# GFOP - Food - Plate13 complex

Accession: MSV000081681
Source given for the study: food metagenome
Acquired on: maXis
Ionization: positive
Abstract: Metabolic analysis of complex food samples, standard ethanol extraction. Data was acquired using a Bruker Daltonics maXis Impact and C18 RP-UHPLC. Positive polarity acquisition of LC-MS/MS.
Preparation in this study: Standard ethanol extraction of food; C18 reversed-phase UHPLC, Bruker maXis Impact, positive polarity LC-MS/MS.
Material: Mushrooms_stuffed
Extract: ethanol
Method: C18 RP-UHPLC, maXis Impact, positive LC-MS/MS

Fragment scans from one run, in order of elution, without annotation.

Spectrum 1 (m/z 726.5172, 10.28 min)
123.1166	5
276.2722	15
277.2769	5
306.2881	5
337.2753	7
548.5080	4
585.4918	100
586.4942	38
587.4979	6

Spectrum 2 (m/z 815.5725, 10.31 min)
184.0757	42
185.0828	3
186.1258	5
215.1425	3
389.2550	5
505.3400	4
533.4218	3
621.4285	3
673.6157	3
815.5640	100

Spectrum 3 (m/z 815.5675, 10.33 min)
175.1346	6
184.0750	22
185.0797	3
389.2553	6
447.2936	5
531.4169	3
621.4207	4
673.6060	5
679.4628	3
815.5641	100

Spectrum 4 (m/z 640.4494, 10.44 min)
205.0692	7
640.4484	100

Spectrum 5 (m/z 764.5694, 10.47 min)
184.0761	9
205.0720	3
627.5095	5
761.5383	2
764.5699	100

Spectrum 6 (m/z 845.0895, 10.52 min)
184.0749	4
505.3354	6
545.4283	6
621.4248	4
622.4273	4
659.5984	4
841.5854	4
842.5884	4
843.5753	8
845.0876	100

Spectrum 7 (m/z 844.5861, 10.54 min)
117.0906	4
184.0757	7
186.1236	4
447.2999	6
545.4206	5
563.3783	4
659.6019	4
679.4683	7
842.2449	5
844.5875	100

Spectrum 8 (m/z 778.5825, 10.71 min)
146.9822	1
184.0756	2
593.4637	1
776.5313	1
778.5843	100

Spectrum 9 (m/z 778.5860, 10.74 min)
184.0739	1
496.3394	1
776.5215	1
778.5858	100

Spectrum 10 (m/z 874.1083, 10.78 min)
117.0889	5
175.1339	4
205.0688	5
389.2560	4
563.3695	5
575.5063	27
576.5058	10
597.4956	6
872.5995	8
874.1086	100

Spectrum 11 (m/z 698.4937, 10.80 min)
173.1558	6
205.0707	6
698.4885	100

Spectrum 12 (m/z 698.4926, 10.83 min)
173.1510	5
547.4847	3
698.4895	100

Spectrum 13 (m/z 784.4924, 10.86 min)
184.0755	18
185.9911	6
325.2061	3
439.2234	8
482.2618	3
504.2469	7
599.5098	3
641.5123	3
642.5156	3
784.4905	100

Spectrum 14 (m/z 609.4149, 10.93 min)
380.2565	5
447.2978	5
467.3086	4
607.4006	7
609.4158	100

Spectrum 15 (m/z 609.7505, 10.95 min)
389.2527	3
409.2708	3
438.2923	3
447.2872	3
505.3377	3
609.7504	100

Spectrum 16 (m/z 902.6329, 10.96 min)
117.0911	5
157.1245	3
186.1267	5
389.2518	3
447.2959	5
737.5120	3
762.5057	4
784.4913	4
796.5527	4
902.6248	100

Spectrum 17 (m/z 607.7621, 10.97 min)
438.7921	100
447.2933	80
505.3442	71
563.3701	71
605.4266	73

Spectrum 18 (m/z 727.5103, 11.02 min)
185.1372	4
725.4887	5
727.5080	100

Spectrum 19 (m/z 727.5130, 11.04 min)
115.1129	3
727.5126	100

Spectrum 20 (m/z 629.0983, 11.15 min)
351.2283	3
447.3001	3
505.3367	3
563.3824	2
629.0966	100

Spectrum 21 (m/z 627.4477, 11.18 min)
351.2293	34
389.2489	26
409.2741	37
438.2841	19
447.2924	21
505.3408	19
563.3723	42
621.4237	25
624.0436	100
625.3994	31

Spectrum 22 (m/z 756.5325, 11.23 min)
115.1133	4
120.9648	4
164.0108	17
173.1568	4
184.0751	20
599.5075	6
621.4913	15
719.4673	8
756.5311	100

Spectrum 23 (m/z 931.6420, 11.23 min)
164.0086	27
599.5043	6
621.4960	13
679.4698	5
719.4689	13
762.4458	7
762.5117	56
763.5122	27
764.5060	8
931.6505	100

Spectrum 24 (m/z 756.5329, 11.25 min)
115.1139	6
164.0101	13
173.1539	6
184.0744	11
439.2265	5
599.5022	16
621.4894	14
719.4608	4
756.5332	100

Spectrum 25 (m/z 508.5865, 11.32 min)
254.2553	4
506.5716	11
508.5857	100

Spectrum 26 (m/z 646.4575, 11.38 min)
175.1333	52
351.2288	100
380.2503	81
438.7899	56
467.3094	55
621.4222	56

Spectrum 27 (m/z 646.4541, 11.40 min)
117.0924	39
351.2218	44
380.2506	42
438.2881	48
447.2921	100
505.3392	60
525.3479	41
563.3855	60
564.3829	43

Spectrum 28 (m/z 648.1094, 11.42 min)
117.0908	3
313.1990	3
389.2534	3
438.2938	3
447.2959	5
467.3105	4
505.3361	4
621.4208	4
632.4252	3
648.1085	100

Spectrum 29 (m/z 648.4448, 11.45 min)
389.2526	3
409.2780	2
438.2895	4
447.2981	2
467.3130	3
505.3480	3
525.3513	3
563.3849	3
621.4192	4
648.4445	100

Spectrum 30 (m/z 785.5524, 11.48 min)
173.1503	5
184.0739	9
231.1998	5
439.2285	7
440.2321	5
504.2503	9
505.2519	4
785.5506	100
